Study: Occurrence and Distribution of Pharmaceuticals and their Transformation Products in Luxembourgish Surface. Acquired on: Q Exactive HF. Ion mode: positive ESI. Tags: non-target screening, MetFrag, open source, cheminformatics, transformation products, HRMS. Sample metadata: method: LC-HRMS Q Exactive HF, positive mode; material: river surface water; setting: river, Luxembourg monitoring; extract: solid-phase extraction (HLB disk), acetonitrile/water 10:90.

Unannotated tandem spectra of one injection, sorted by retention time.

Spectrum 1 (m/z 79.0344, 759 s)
61.0108 35
62.0186 8
62.9901 4
63.9978 100

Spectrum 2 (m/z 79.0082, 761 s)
61.0109 34
62.0187 8
62.9901 4
63.9979 100

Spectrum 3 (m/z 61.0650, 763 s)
61.0109 22
61.0399 38
61.0650 100
61.0843 18

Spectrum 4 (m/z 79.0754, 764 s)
61.0108 35
62.0186 8
62.9901 4
63.9979 100

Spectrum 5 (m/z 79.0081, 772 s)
61.0108 34
62.0186 8
62.9901 4
63.9978 100

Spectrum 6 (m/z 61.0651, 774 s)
61.0109 23
61.0399 37
61.0650 100
61.0843 17

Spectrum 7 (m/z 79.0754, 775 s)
61.0108 35
62.0186 9
62.9901 4
63.9978 100

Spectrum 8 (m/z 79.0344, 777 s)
61.0108 34
62.0187 8
62.9901 4
63.9979 100

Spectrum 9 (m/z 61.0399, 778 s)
61.0109 23
61.0399 45
61.0650 100
61.0844 18

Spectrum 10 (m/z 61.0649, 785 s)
61.0109 23
61.0399 34
61.0650 100
61.0843 16

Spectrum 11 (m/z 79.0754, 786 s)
61.0108 35
62.0186 8
62.9901 3
63.9979 100

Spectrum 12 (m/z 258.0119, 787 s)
73.0649 2
168.0576 60
184.0527 3
186.0682 7
240.0967 7
240.1149 4
258.0123 100
